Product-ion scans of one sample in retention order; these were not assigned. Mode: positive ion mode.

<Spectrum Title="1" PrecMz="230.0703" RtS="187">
<MZ>105.034 106.036 149.059 150.063 179.002 197.011 207.054 215.023 225.063 230.071</MZ>
<y>0.53 0.09 0.22 0.21 0.12 0.23 0.08 0.30 0.08 1.00</y>
</Spectrum>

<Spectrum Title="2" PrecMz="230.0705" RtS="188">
<MZ>105.034 106.038 149.060 150.064 160.991 179.002 181.040 197.012 215.023 230.071</MZ>
<y>0.60 0.09 0.23 0.12 0.07 0.15 0.07 0.23 0.38 1.00</y>
</Spectrum>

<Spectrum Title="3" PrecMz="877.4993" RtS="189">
<MZ>89.059 181.055 185.140 331.112 373.190 404.185 533.180 873.547 874.569 877.498</MZ>
<y>0.02 0.01 0.02 0.01 0.03 0.01 0.02 0.03 0.03 1.00</y>
</Spectrum>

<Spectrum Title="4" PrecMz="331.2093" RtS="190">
<MZ>105.034 149.060 168.091 172.166 225.067 230.065 255.114 301.124 329.195 331.209</MZ>
<y>0.07 0.45 0.02 0.02 0.04 0.02 0.03 0.03 0.05 1.00</y>
</Spectrum>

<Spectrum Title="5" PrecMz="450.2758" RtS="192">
<MZ>80.055 87.043 89.059 102.065 124.081 133.085 155.102 177.114 221.136 297.162</MZ>
<y>0.24 0.17 0.51 0.17 0.37 1.00 0.23 0.70 0.21 0.16</y>
</Spectrum>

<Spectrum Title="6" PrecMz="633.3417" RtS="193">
<MZ>87.045 89.060 133.086 377.130 622.338 622.847 630.330 630.836 631.349 633.341</MZ>
<y>0.06 0.12 0.17 0.05 0.07 0.11 0.26 0.17 0.13 1.00</y>
</Spectrum>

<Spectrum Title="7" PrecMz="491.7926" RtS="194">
<MZ>89.059 133.085 144.077 166.092 177.113 188.104 210.114 483.281 483.785 490.250</MZ>
<y>1.00 0.72 0.36 0.47 0.27 0.38 0.31 0.74 0.39 0.25</y>
</Spectrum>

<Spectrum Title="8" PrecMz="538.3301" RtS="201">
<MZ>87.046 89.060 124.084 133.085 155.099 177.112 199.127 221.138 337.105 535.293</MZ>
<y>0.16 0.85 0.12 1.00 0.34 0.63 0.36 0.30 0.12 0.11</y>
</Spectrum>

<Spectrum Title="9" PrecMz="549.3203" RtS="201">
<MZ>89.060 133.085 144.078 166.092 177.113 188.103 210.116 232.129 337.104 338.109</MZ>
<y>0.50 0.37 0.16 0.12 0.24 0.19 0.13 0.12 1.00 0.12</y>
</Spectrum>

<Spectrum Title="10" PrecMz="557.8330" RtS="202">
<MZ>89.058 133.088 166.089 177.112 210.114 254.145 277.095 549.318 549.824 557.834</MZ>
<y>0.65 0.85 0.36 0.48 0.30 0.45 0.48 0.48 0.37 1.00</y>
</Spectrum>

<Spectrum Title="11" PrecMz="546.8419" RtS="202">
<MZ>89.059 133.085 166.093 177.113 188.107 210.119 221.140 233.078 337.105 338.111</MZ>
<y>0.18 0.24 0.05 0.13 0.06 0.10 0.08 0.18 1.00 0.15</y>
</Spectrum>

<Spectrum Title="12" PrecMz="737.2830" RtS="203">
<MZ>272.068 365.108 373.183 377.128 423.080 441.094 527.156 734.281 734.781 737.284</MZ>
<y>0.04 0.14 0.06 0.05 0.06 0.05 0.18 0.05 0.07 1.00</y>
</Spectrum>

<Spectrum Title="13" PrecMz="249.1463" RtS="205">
<MZ>100.076 142.055 148.112 150.094 153.043 160.992 196.133 223.220 233.151 249.146</MZ>
<y>0.06 0.06 0.08 0.06 0.06 0.07 0.09 0.06 0.08 1.00</y>
</Spectrum>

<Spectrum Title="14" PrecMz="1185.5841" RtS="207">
<MZ>343.165 344.171 466.237 467.241 468.248 469.256 591.317 592.320 593.332 594.334</MZ>
<y>0.55 0.21 0.06 0.06 0.05 0.04 1.00 0.37 0.39 0.14</y>
</Spectrum>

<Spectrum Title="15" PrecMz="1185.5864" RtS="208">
<MZ>343.166 344.172 466.233 467.238 468.248 469.256 591.318 592.320 593.333 594.336</MZ>
<y>0.72 0.28 0.06 0.07 0.08 0.07 1.00 0.41 0.75 0.25</y>
</Spectrum>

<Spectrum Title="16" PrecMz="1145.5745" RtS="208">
<MZ>343.165 344.171 345.176 468.250 469.256 591.318 592.320 593.333 594.337 595.337</MZ>
<y>0.63 0.40 0.08 0.13 0.10 0.76 0.30 1.00 0.36 0.07</y>
</Spectrum>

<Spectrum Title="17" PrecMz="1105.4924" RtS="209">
<MZ>127.039 145.050 163.061 193.123 211.133 229.142 373.186 374.189 375.194 535.242</MZ>
<y>0.04 0.09 0.03 0.13 0.10 0.04 1.00 0.20 0.04 0.05</y>
</Spectrum>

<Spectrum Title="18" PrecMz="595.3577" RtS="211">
<MZ>285.161 343.166 344.171 345.176 467.239 468.250 469.257 470.264 592.322 593.332</MZ>
<y>0.09 0.74 1.00 0.26 0.05 0.12 0.06 0.09 0.50 0.75</y>
</Spectrum>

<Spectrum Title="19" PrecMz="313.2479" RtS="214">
<MZ>86.096 105.033 125.097 149.059 150.062 171.116 278.211 293.194 295.238 313.250</MZ>
<y>0.18 0.12 0.03 1.00 0.04 0.04 0.03 0.03 0.05 0.46</y>
</Spectrum>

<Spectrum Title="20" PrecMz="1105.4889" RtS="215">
<MZ>127.038 145.049 147.115 193.123 211.132 229.142 355.176 373.186 374.189 375.187</MZ>
<y>0.09 0.13 0.03 0.15 0.09 0.06 0.03 1.00 0.24 0.04</y>
</Spectrum>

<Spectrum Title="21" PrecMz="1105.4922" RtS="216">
<MZ>127.038 145.050 163.061 193.122 211.134 229.144 373.186 374.191 375.193 535.246</MZ>
<y>0.07 0.07 0.04 0.16 0.10 0.06 1.00 0.20 0.05 0.03</y>
</Spectrum>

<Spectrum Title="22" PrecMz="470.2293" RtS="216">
<MZ>162.127 179.155 180.102 181.104 303.170 304.175 345.145 346.148 468.308 470.230</MZ>
<y>0.12 0.27 0.48 0.06 0.60 0.09 1.00 0.22 0.07 0.49</y>
</Spectrum>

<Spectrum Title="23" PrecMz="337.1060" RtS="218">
<MZ>145.103 153.079 164.069 166.090 208.095 274.220 321.253 326.731 335.183 337.106</MZ>
<y>0.01 0.01 0.01 0.01 0.02 0.01 0.02 0.01 0.19 1.00</y>
</Spectrum>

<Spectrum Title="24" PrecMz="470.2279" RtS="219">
<MZ>179.156 180.102 303.167 305.185 345.144 346.150 347.152 467.291 470.229</MZ>
<y>0.06 0.20 0.04 0.06 1.00 0.21 0.04 0.03 0.40</y>
</Spectrum>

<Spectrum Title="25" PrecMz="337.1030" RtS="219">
<MZ>115.073 119.085 131.088 298.216 328.700 335.183 335.233 337.104</MZ>
<y>0.01 0.01 0.01 0.01 0.01 0.39 0.02 1.00</y>
</Spectrum>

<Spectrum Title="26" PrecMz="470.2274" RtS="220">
<MZ>128.072 179.156 180.104 261.110 303.170 317.145 345.145 346.149 468.294 470.230</MZ>
<y>0.08 0.11 0.21 0.07 0.08 0.08 1.00 0.24 0.07 0.44</y>
</Spectrum>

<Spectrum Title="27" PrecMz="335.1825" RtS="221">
<MZ>91.051 106.037 149.060 150.065 168.070 244.177 316.262 333.096 333.255 335.183</MZ>
<y>0.02 0.01 0.06 0.05 0.02 0.02 0.02 0.06 0.02 1.00</y>
</Spectrum>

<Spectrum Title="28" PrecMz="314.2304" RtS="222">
<MZ>105.032 143.033 149.059 150.062 209.116 255.159 295.186 296.101</MZ>
<y>0.06 0.03 1.00 0.11 0.09 0.06 0.05 0.03</y>
</Spectrum>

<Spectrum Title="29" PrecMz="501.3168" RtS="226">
<MZ>84.079 162.113 215.100 257.186 261.110 262.111 483.300 498.309 499.289 501.321</MZ>
<y>0.12 0.08 0.06 0.13 1.00 0.11 0.05 0.08 0.07 0.39</y>
</Spectrum>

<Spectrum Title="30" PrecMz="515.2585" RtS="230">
<MZ>191.083 227.103 233.090 269.111 287.122 305.134 497.253 513.195 513.261 515.261</MZ>
<y>0.15 0.21 0.13 0.10 0.31 0.22 0.13 0.20 0.12 1.00</y>
</Spectrum>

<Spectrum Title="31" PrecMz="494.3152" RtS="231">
<MZ>182.082 258.185 261.110 277.216 287.168 304.190 312.199 376.215 458.289 476.300</MZ>
<y>0.05 0.05 1.00 0.04 0.06 0.04 0.05 0.20 0.06 0.11</y>
</Spectrum>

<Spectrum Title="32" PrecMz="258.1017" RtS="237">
<MZ>105.035 160.992 163.076 164.080 179.002 197.013 197.083 206.089 215.023 258.102</MZ>
<y>0.20 0.13 0.26 0.17 0.33 0.44 0.19 0.16 0.63 1.00</y>
</Spectrum>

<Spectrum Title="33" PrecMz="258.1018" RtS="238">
<MZ>105.033 160.993 163.075 164.080 179.002 197.013 197.083 206.089 215.023 258.101</MZ>
<y>0.24 0.10 0.18 0.17 0.21 0.31 0.22 0.10 0.40 1.00</y>
</Spectrum>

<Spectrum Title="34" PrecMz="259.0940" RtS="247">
<MZ>137.055 143.089 156.800 158.091 160.109 216.163 228.142 247.147 256.156 259.094</MZ>
<y>0.01 0.01 0.01 0.01 0.01 0.01 0.01 0.03 0.03 1.00</y>
</Spectrum>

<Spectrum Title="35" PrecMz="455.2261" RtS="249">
<MZ>180.103 189.112 201.126 245.143 267.122 452.269 452.343 453.234 453.319 455.227</MZ>
<y>0.07 0.04 0.03 0.08 0.10 0.05 0.04 0.05 0.06 1.00</y>
</Spectrum>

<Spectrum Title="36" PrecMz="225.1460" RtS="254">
<MZ>143.106 149.068 151.113 163.076 165.092 171.103 194.106 202.101 203.049 225.145</MZ>
<y>0.16 0.10 0.15 0.09 0.09 0.11 0.15 0.09 0.09 1.00</y>
</Spectrum>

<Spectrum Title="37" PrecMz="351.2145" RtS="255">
<MZ>96.047 158.137 193.070 207.102 227.143 251.120 317.216 334.231 349.197 351.216</MZ>
<y>0.03 0.04 0.04 0.04 0.04 0.03 0.04 0.04 0.10 1.00</y>
</Spectrum>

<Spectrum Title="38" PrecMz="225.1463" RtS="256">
<MZ>100.077 101.096 130.048 193.103 195.103 202.105 207.055 207.140 211.106 225.145</MZ>
<y>0.11 0.11 0.12 0.16 0.12 0.25 0.12 0.12 0.16 1.00</y>
</Spectrum>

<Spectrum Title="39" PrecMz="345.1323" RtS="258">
<MZ>135.043 149.059 163.076 163.110 164.079 179.070 211.132 212.138 293.209 345.130</MZ>
<y>0.29 0.52 1.00 0.13 0.16 0.63 0.12 0.13 0.14 0.85</y>
</Spectrum>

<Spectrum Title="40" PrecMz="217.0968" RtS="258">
<MZ>105.031 105.068 109.065 139.052 165.099 173.062 178.991 181.019 197.014 205.111</MZ>
<y>0.24 0.26 0.46 0.26 0.23 0.21 0.20 0.39 1.00 0.21</y>
</Spectrum>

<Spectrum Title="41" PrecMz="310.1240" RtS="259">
<MZ>100.022 116.017 118.032 166.956 184.968 197.997 223.017 254.060 279.079 310.124</MZ>
<y>0.36 0.40 0.35 1.00 0.15 0.09 0.18 0.22 0.09 0.32</y>
</Spectrum>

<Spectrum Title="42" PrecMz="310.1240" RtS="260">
<MZ>100.022 116.016 118.031 166.957 167.958 184.966 223.018 254.060 279.083 310.124</MZ>
<y>0.45 0.24 0.38 1.00 0.06 0.06 0.26 0.15 0.11 0.26</y>
</Spectrum>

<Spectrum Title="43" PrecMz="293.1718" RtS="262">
<MZ>80.023 105.071 111.081 123.043 220.170 235.117 237.200 275.206 278.188 293.172</MZ>
<y>0.18 0.19 0.16 0.17 0.15 0.23 0.25 0.25 0.16 1.00</y>
</Spectrum>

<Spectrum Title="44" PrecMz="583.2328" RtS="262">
<MZ>143.087 159.120 303.168 403.173 463.191 523.216 580.368 581.330 581.373 583.236</MZ>
<y>0.08 0.05 0.06 0.08 0.18 0.23 0.09 0.09 0.10 1.00</y>
</Spectrum>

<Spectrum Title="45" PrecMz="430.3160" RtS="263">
<MZ>95.085 121.100 123.044 166.089 171.106 209.188 415.277 428.270 428.316 430.315</MZ>
<y>0.07 0.09 0.07 0.05 0.06 0.08 0.08 0.07 0.10 1.00</y>
</Spectrum>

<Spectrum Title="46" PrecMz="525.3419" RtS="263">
<MZ>147.112 162.127 180.102 235.179 236.184 303.169 304.175 400.262 508.348 523.230</MZ>
<y>0.11 0.22 0.80 0.71 0.14 1.00 0.15 0.28 0.13 0.18</y>
</Spectrum>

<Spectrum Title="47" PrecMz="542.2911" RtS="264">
<MZ>162.112 163.118 261.107 355.268 397.276 483.214 484.221 540.361 542.287</MZ>
<y>1.00 0.11 0.04 0.04 0.03 0.13 0.06 0.05 0.29</y>
</Spectrum>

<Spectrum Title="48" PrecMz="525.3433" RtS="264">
<MZ>124.076 180.102 181.107 235.182 235.218 303.170 304.175 400.263 508.375 523.214</MZ>
<y>0.10 1.00 0.10 0.29 0.40 0.80 0.23 0.17 0.16 0.12</y>
</Spectrum>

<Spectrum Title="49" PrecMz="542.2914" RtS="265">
<MZ>162.112 163.121 337.108 483.219 539.367 540.336 540.403 542.287</MZ>
<y>1.00 0.06 0.04 0.12 0.04 0.03 0.04 0.32</y>
</Spectrum>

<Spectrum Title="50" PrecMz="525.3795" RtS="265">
<MZ>180.102 181.107 235.181 235.214 303.169 304.171 508.378 509.380 523.224 525.381</MZ>
<y>1.00 0.15 0.30 0.26 0.79 0.13 0.14 0.13 0.12 0.11</y>
</Spectrum>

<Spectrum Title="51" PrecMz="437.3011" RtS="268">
<MZ>125.098 189.115 204.175 205.182 267.208 268.212 276.198 339.232 435.269 437.301</MZ>
<y>0.05 0.06 0.40 0.06 0.50 0.08 0.14 0.10 0.18 1.00</y>
</Spectrum>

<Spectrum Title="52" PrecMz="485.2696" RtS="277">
<MZ>147.114 162.112 163.116 212.079 277.179 278.114 426.195 427.200 467.301 485.266</MZ>
<y>0.03 1.00 0.11 0.03 0.03 0.04 0.20 0.06 0.05 0.33</y>
</Spectrum>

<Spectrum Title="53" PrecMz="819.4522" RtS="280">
<MZ>219.118 249.145 269.062 336.191 343.059 361.078 486.283 817.436 817.494 819.458</MZ>
<y>0.07 0.08 0.08 0.06 0.06 0.20 0.06 0.08 0.09 1.00</y>
</Spectrum>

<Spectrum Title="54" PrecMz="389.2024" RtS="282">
<MZ>140.005 149.057 154.001 191.038 210.066 238.097 266.128 321.125 363.060 371.258</MZ>
<y>0.15 0.13 0.19 0.11 0.22 0.63 1.00 0.13 0.17 0.10</y>
</Spectrum>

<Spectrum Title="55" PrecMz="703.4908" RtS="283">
<MZ>147.110 157.098 161.131 175.149 182.082 200.092 263.124 264.126 365.138 703.491</MZ>
<y>0.08 0.07 0.07 0.08 0.17 0.29 1.00 0.10 0.11 0.96</y>
</Spectrum>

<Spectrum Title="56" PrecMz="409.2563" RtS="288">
<MZ>109.102 121.099 125.097 133.109 145.099 355.263 389.745 401.252 407.228 409.254</MZ>
<y>0.17 0.10 0.14 0.10 0.11 0.13 0.11 0.13 0.13 1.00</y>
</Spectrum>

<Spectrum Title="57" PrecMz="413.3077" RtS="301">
<MZ>119.085 135.079 217.092 225.167 252.186 281.148 395.292 396.294 411.251 411.333</MZ>
<y>0.51 0.05 0.06 0.06 0.07 0.05 0.08 0.08 1.00 0.06</y>
</Spectrum>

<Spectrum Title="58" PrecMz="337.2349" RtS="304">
<MZ>86.097 139.159 145.102 215.019 225.155 225.184 239.120 335.216 335.280 337.235</MZ>
<y>0.06 0.04 0.03 0.03 0.05 0.08 0.03 0.20 0.05 1.00</y>
</Spectrum>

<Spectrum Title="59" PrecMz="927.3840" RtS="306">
<MZ>247.151 373.189 507.233 687.291 747.308 807.348 867.362 868.368 923.003 927.383</MZ>
<y>0.05 0.12 0.06 0.05 0.06 0.09 0.24 0.08 0.10 1.00</y>
</Spectrum>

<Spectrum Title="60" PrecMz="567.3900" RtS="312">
<MZ>124.077 180.103 181.108 277.228 278.229 303.170 304.171 442.304 443.312 565.387</MZ>
<y>0.14 0.86 0.12 0.62 0.15 1.00 0.18 0.39 0.15 0.08</y>
</Spectrum>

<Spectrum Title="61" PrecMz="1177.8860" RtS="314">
<MZ>339.269 357.279 358.283 359.285 375.290 376.294 785.593 786.597 787.601</MZ>
<y>0.06 1.00 0.26 0.03 0.14 0.04 0.38 0.20 0.06</y>
</Spectrum>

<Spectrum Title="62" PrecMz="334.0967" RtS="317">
<MZ>105.033 149.060 150.063 197.013 215.023 334.097</MZ>
<y>0.14 1.00 0.14 0.03 0.04 0.28</y>
</Spectrum>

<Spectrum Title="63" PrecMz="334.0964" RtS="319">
<MZ>105.034 149.059 150.063 334.097</MZ>
<y>0.14 1.00 0.12 0.27</y>
</Spectrum>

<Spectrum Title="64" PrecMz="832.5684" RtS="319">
<MZ>268.263 299.258 300.261 422.266 423.268 440.278 441.212 441.282 442.283</MZ>
<y>0.04 0.40 0.07 0.09 0.03 1.00 0.05 0.23 0.04</y>
</Spectrum>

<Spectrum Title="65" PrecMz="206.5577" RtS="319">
<MZ>77.026 105.034 106.037 124.072 128.041 165.115 179.001 195.056 197.013 204.052</MZ>
<y>0.07 1.00 0.07 0.08 0.07 0.19 0.13 0.12 0.32 0.19</y>
</Spectrum>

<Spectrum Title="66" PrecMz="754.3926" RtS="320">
<MZ>149.060 216.064 268.265 299.258 300.261 422.268 440.276 441.211 441.279 442.278</MZ>
<y>0.12 0.05 0.05 0.55 0.13 0.07 1.00 0.09 0.24 0.04</y>
</Spectrum>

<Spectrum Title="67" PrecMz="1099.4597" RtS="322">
<MZ>679.309 785.358 799.363 860.382 919.402 920.398 979.424 1039.442 1040.432 1099.454</MZ>
<y>0.06 0.15 0.06 0.05 0.09 0.06 0.06 0.16 0.08 1.00</y>
</Spectrum>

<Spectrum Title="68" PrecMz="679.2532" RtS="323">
<MZ>149.061 337.104 338.108 363.121 365.137 366.140 367.140 677.362 677.440</MZ>
<y>0.03 0.68 0.22 0.04 1.00 0.23 0.04 0.04 0.06</y>
</Spectrum>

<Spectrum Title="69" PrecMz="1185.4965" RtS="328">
<MZ>503.280 945.409 1005.438 1006.428 1065.457 1066.457 1125.480 1126.472 1127.472 1185.492</MZ>
<y>0.04 0.08 0.11 0.07 0.10 0.07 0.16 0.09 0.04 1.00</y>
</Spectrum>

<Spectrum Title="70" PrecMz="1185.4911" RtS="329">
<MZ>765.349 945.408 1005.426 1006.423 1065.453 1066.451 1125.479 1126.476 1127.474 1185.494</MZ>
<y>0.04 0.04 0.05 0.05 0.09 0.06 0.15 0.11 0.05 1.00</y>
</Spectrum>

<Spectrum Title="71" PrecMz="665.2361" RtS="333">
<MZ>337.105 338.111 351.121 352.125 353.129</MZ>
<y>0.48 0.08 1.00 0.23 0.04</y>
</Spectrum>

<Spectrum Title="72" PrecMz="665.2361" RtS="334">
<MZ>337.104 338.107 339.114 351.120 352.125</MZ>
<y>0.53 0.12 0.04 1.00 0.25</y>
</Spectrum>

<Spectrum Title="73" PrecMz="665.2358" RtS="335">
<MZ>335.128 337.104 338.109 351.121 352.124 353.125</MZ>
<y>0.04 0.79 0.16 1.00 0.18 0.04</y>
</Spectrum>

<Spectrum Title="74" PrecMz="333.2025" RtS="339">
<MZ>89.062 105.034 149.059 150.062 151.066 331.159 331.185 331.224 333.201</MZ>
<y>0.03 0.06 1.00 0.06 0.07 0.06 0.12 0.04 0.47</y>
</Spectrum>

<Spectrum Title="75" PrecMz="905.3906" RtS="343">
<MZ>209.132 545.267 605.296 665.304 785.338 845.358 846.371 902.611 903.537 905.396</MZ>
<y>0.22 0.13 0.11 0.11 0.09 0.11 0.09 0.11 0.13 1.00</y>
</Spectrum>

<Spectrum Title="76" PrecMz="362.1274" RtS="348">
<MZ>105.033 163.075 164.079 362.128</MZ>
<y>0.30 1.00 0.16 0.22</y>
</Spectrum>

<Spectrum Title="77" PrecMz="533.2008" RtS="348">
<MZ>105.033 163.076 197.012 215.020 362.128 363.129 503.137 504.142</MZ>
<y>0.15 0.16 0.04 0.04 1.00 0.12 0.18 0.09</y>
</Spectrum>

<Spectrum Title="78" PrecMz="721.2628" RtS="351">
<MZ>163.076 365.136 366.139 367.144 379.117 380.120</MZ>
<y>0.24 1.00 0.26 0.05 0.46 0.10</y>
</Spectrum>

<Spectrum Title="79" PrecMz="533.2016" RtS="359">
<MZ>105.034 163.076 197.013 301.109 362.128 363.132 399.111 503.139 504.142 521.147</MZ>
<y>0.12 0.27 0.05 0.06 1.00 0.10 0.11 0.19 0.07 0.04</y>
</Spectrum>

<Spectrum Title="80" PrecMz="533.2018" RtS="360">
<MZ>105.033 163.075 215.022 301.111 362.128 363.133 399.111 503.138 504.144 521.147</MZ>
<y>0.11 0.18 0.05 0.06 1.00 0.13 0.10 0.18 0.05 0.06</y>
</Spectrum>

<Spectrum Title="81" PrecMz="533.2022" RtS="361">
<MZ>105.033 163.076 197.013 215.022 301.110 362.128 363.132 399.112 503.139 521.147</MZ>
<y>0.09 0.16 0.04 0.04 0.05 1.00 0.11 0.08 0.13 0.07</y>
</Spectrum>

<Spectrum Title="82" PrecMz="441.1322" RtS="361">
<MZ>101.071 105.033 163.075 164.080 438.790</MZ>
<y>0.21 0.11 1.00 0.05 0.04</y>
</Spectrum>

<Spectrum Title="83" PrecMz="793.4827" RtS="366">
<MZ>89.060 133.086 177.112 221.138 247.207 291.232 790.472 790.996 791.501 793.477</MZ>
<y>0.09 0.12 0.06 0.03 0.05 0.05 0.04 0.38 0.32 1.00</y>
</Spectrum>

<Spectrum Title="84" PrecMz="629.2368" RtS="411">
<MZ>89.060 133.084 163.074 261.114 325.198 409.131 410.131 507.199 611.477 629.235</MZ>
<y>0.03 0.06 0.03 0.10 0.09 0.14 0.04 0.05 0.05 1.00</y>
</Spectrum>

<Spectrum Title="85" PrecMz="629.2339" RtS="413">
<MZ>89.059 133.087 261.108 325.202 337.106 409.127 507.197 508.211 611.470 629.236</MZ>
<y>0.07 0.05 0.08 0.11 0.04 0.14 0.11 0.03 0.06 1.00</y>
</Spectrum>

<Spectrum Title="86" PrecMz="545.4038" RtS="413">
<MZ>227.131 233.081 235.128 267.119 337.109 338.111 525.379 543.341 543.386 545.403</MZ>
<y>0.02 0.01 0.01 0.01 0.03 0.02 0.01 0.04 0.04 1.00</y>
</Spectrum>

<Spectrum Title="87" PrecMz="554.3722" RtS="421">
<MZ>117.092 186.126 215.143 302.205 331.212 423.369 551.359 552.344 552.400 554.375</MZ>
<y>0.10 0.06 0.04 0.05 0.04 0.05 0.04 0.05 0.05 1.00</y>
</Spectrum>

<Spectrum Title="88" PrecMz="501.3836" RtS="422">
<MZ>95.087 142.086 194.222 389.265 482.388 483.382 498.365 499.330 499.376 501.377</MZ>
<y>0.01 0.01 0.01 0.01 0.01 0.02 0.02 0.03 0.23 1.00</y>
</Spectrum>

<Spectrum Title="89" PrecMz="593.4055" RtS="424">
<MZ>89.061 171.120 277.210 379.341 397.338 590.433 590.898 591.317 591.432 593.400</MZ>
<y>0.08 0.07 0.08 0.09 0.11 1.00 0.05 0.12 0.29 0.89</y>
</Spectrum>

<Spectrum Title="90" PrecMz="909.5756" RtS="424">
<MZ>217.181 293.216 337.109 863.558 905.555 906.007 906.583 907.535 907.599 909.575</MZ>
<y>0.04 0.04 0.06 0.15 0.09 0.11 0.13 0.12 0.07 1.00</y>
</Spectrum>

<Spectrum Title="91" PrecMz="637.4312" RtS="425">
<MZ>325.200 326.204 337.104 509.270 633.451 634.460 635.348 635.416 635.468 637.431</MZ>
<y>0.85 0.13 1.00 0.19 0.27 0.90 0.11 0.14 0.25 0.95</y>
</Spectrum>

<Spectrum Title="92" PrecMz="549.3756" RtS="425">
<MZ>141.074 149.062 233.075 298.350 337.102 545.398 546.407 547.367 547.407 549.375</MZ>
<y>0.04 0.04 0.04 0.04 0.22 0.05 0.58 0.16 0.18 1.00</y>
</Spectrum>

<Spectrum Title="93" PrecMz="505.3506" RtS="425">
<MZ>213.115 245.143 485.364 502.289 502.313 502.386 503.303 503.335 503.372 505.349</MZ>
<y>0.06 0.07 0.08 0.09 0.07 0.34 0.07 0.16 0.12 1.00</y>
</Spectrum>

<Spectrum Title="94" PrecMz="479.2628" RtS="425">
<MZ>127.112 143.110 363.171 364.175 413.336 423.199 431.336 477.250 477.366 479.265</MZ>
<y>0.05 0.05 0.04 0.05 0.05 0.05 0.05 0.07 0.08 1.00</y>
</Spectrum>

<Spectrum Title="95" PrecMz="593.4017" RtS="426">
<MZ>393.350 394.361 411.363 412.366 413.371 429.369 590.433 591.318 591.425 593.403</MZ>
<y>0.07 0.05 1.00 0.34 0.09 0.18 0.42 0.12 0.24 0.59</y>
</Spectrum>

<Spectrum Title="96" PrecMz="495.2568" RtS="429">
<MZ>101.059 133.085 283.177 307.102 439.187 459.353 481.353 493.288 493.334 495.257</MZ>
<y>0.03 0.05 0.05 0.03 0.05 0.03 0.04 0.04 0.17 1.00</y>
</Spectrum>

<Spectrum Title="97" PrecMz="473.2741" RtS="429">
<MZ>231.012 251.048 307.109 343.145 363.174 364.178 371.207 419.235 471.332 471.364</MZ>
<y>0.25 0.75 0.65 0.16 0.79 0.17 0.16 1.00 0.76 0.53</y>
</Spectrum>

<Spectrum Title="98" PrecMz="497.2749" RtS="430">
<MZ>329.088 385.151 441.208 442.209 494.569 495.206 495.258 495.327 495.566 497.272</MZ>
<y>0.04 0.05 0.24 0.05 0.22 0.05 0.26 0.04 0.19 1.00</y>
</Spectrum>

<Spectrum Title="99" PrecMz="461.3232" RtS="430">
<MZ>127.117 165.089 187.145 293.137 305.190 440.369 458.356 459.313 459.361 461.324</MZ>
<y>0.03 0.04 0.04 0.05 0.03 0.03 0.18 0.04 0.05 1.00</y>
</Spectrum>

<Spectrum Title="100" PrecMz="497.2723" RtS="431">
<MZ>283.169 329.083 385.151 441.211 442.213 494.566 495.259 495.346 495.569 497.273</MZ>
<y>0.02 0.02 0.03 0.17 0.05 0.14 0.10 0.05 0.04 1.00</y>
</Spectrum>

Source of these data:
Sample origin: Homo sapiens
MS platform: maXis
Study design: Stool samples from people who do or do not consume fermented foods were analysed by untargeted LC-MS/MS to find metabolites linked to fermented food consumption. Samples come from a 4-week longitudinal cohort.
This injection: material: feces
Study: Danone fermentation study
Tags: fecal, fermentation, fermented foods
